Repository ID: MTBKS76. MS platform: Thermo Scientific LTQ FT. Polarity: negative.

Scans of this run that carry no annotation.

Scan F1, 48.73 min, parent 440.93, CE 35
• 421.25 — 37,
• 404.03 — 21,
• 398.86 — 21,
• 397.89 — 55,
• 396.88 — 55,
• 396.09 — 34,
• 394.79 — 86,
• 393.89 — 23,
• 393.15 — 30,
• 384.86 — 11,
• 381.86 — 15,
• 373.79 — 110,
• 372.68 — 193,
• 371.85 — 53,
• 370.89 — 11,
• 366.18 — 19,
• 337.04 — 13,
• 313.03 — 12,
• 311.14 — 24,
• 304.77 — 28,
• 303.90 — 26,
• 303.07 — 13,
• 288.91 — 106,
• 286.91 — 118,
• 221.83 — 40,
• 220.87 — 962,
• 219.93 — 211,
• 218.94 — 1000,
• 162.96 — 126,
• 161.75 — 16,
• 160.87 — 73

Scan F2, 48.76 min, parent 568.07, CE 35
• 552.95 — 11,
• 524.99 — 48,
• 524.06 — 32,
• 522.96 — 32,
• 521.79 — 68,
• 520.80 — 11,
• 510.78 — 22,
• 509.76 — 27,
• 508.89 — 16,
• 500.80 — 127,
• 500.20 — 35,
• 498.78 — 58,
• 496.82 — 11,
• 484.47 — 25,
• 467.18 — 73,
• 432.81 — 12,
• 348.91 — 35,
• 347.83 — 1000,
• 324.91 — 21,
• 322.76 — 15,
• 304.83 — 12,
• 303.96 — 160,
• 218.89 — 65,
• 207.04 — 184

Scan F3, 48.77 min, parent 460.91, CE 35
• 417.67 — 11,
• 416.70 — 16,
• 415.73 — 41,
• 414.77 — 25,
• 413.97 — 75,
• 403.91 — 151,
• 402.84 — 1000,
• 392.90 — 31,
• 370.07 — 10,
• 304.09 — 25,
• 218.87 — 96,
• 207.08 — 19,
• 160.96 — 44

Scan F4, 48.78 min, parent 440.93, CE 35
• 423.01 — 12,
• 421.66 — 36,
• 410.20 — 11,
• 399.05 — 19,
• 398.02 — 32,
• 396.74 — 52,
• 396.07 — 18,
• 394.76 — 99,
• 393.44 — 17,
• 381.89 — 20,
• 373.87 — 20,
• 372.88 — 186,
• 372.02 — 64,
• 370.89 — 13,
• 366.06 — 11,
• 357.01 — 15,
• 355.78 — 13,
• 354.68 — 11,
• 351.90 — 14,
• 328.91 — 11,
• 312.04 — 11,
• 311.10 — 13,
• 304.96 — 29,
• 303.97 — 27,
• 288.81 — 123,
• 287.99 — 16,
• 286.84 — 188,
• 221.91 — 45,
• 220.99 — 777,
• 220.07 — 165,
• 218.84 — 1000,
• 162.85 — 68,
• 160.87 — 80,
• 148.13 — 12

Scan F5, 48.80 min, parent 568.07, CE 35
• 550.95 — 18,
• 525.17 — 15,
• 524.52 — 28,
• 522.66 — 30,
• 521.69 — 85,
• 520.28 — 20,
• 511.75 — 12,
• 510.99 — 60,
• 508.89 — 12,
• 505.29 — 18,
• 500.88 — 135,
• 499.94 — 32,
• 498.74 — 43,
• 484.68 — 13,
• 482.87 — 18,
• 471.85 — 12,
• 467.17 — 47,
• 463.11 — 20,
• 432.55 — 17,
• 425.20 — 10,
• 348.96 — 38,
• 347.86 — 1000,
• 344.07 — 16,
• 324.96 — 29,
• 322.93 — 30,
• 304.04 — 119,
• 259.09 — 10,
• 218.96 — 44,
• 207.01 — 224

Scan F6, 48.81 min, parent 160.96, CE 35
• 160.95 — 1000,
• 142.80 — 95,
• 131.00 — 86,
• 124.94 — 378,
• 114.87 — 98,
• 112.90 — 61,
• 99.14 — 36

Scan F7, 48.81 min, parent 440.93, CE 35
• 421.79 — 29,
• 402.62 — 12,
• 398.33 — 34,
• 396.78 — 55,
• 395.92 — 67,
• 394.74 — 79,
• 393.49 — 23,
• 380.64 — 15,
• 373.83 — 31,
• 372.80 — 245,
• 371.64 — 34,
• 370.78 — 19,
• 368.22 — 11,
• 356.75 — 17,
• 310.88 — 14,
• 304.88 — 12,
• 288.95 — 71,
• 286.85 — 147,
• 221.83 — 44,
• 220.87 — 748,
• 219.91 — 185,
• 218.85 — 1000,
• 162.91 — 74,
• 160.85 — 73

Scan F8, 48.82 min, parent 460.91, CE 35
• 442.06 — 11,
• 416.85 — 11,
• 416.03 — 34,
• 414.81 — 54,
• 413.69 — 50,
• 403.80 — 169,
• 402.79 — 1000,
• 393.35 — 13,
• 392.56 — 27,
• 354.00 — 12,
• 325.87 — 18,
• 324.96 — 20,
• 319.03 — 15,
• 304.11 — 10,
• 276.96 — 11,
• 218.96 — 113,
• 206.99 — 33,
• 160.96 — 33

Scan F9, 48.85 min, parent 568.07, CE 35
• 566.51 — 12,
• 545.14 — 13,
• 524.35 — 24,
• 522.60 — 40,
• 521.92 — 36,
• 521.14 — 14,
• 520.05 — 12,
• 510.86 — 15,
• 509.03 — 11,
• 500.59 — 76,
• 499.41 — 21,
• 497.93 — 17,
• 484.73 — 14,
• 482.87 — 22,
• 467.21 — 20,
• 433.04 — 13,
• 432.13 — 13,
• 430.73 — 27,
• 414.99 — 16,
• 412.69 — 12,
• 348.97 — 24,
• 347.84 — 1000,
• 324.83 — 27,
• 322.90 — 13,
• 304.06 — 116,
• 218.88 — 31,
• 207.07 — 224

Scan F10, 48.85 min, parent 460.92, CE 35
• 417.77 — 10,
• 416.72 — 38,
• 415.80 — 56,
• 414.79 — 87,
• 413.76 — 43,
• 403.91 — 148,
• 402.79 — 1000,
• 393.01 — 36,
• 392.02 — 22,
• 372.12 — 17,
• 304.02 — 14,
• 219.90 — 13,
• 218.85 — 103,
• 207.03 — 19,
• 160.94 — 66

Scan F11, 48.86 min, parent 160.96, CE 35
• 160.90 — 1000,
• 143.82 — 114,
• 142.78 — 43,
• 126.22 — 49,
• 125.04 — 307,
• 114.72 — 46,
• 113.64 — 99,
• 100.81 — 71,
• 97.17 — 88,
• 81.04 — 92,
• 70.77 — 39

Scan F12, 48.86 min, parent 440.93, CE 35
• 421.66 — 35,
• 420.84 — 14,
• 402.08 — 17,
• 399.11 — 11,
• 397.92 — 27,
• 396.83 — 62,
• 396.07 — 33,
• 394.69 — 71,
• 393.15 — 17,
• 384.95 — 13,
• 375.84 — 11,
• 373.75 — 58,
• 372.59 — 256,
• 370.95 — 36,
• 361.32 — 13,
• 356.62 — 18,
• 311.14 — 13,
• 305.75 — 13,
• 304.83 — 25,
• 303.93 — 11,
• 288.86 — 57,
• 286.91 — 123,
• 221.99 — 42,
• 220.80 — 714,
• 219.85 — 104,
• 218.86 — 1000,
• 162.95 — 96,
• 161.00 — 110
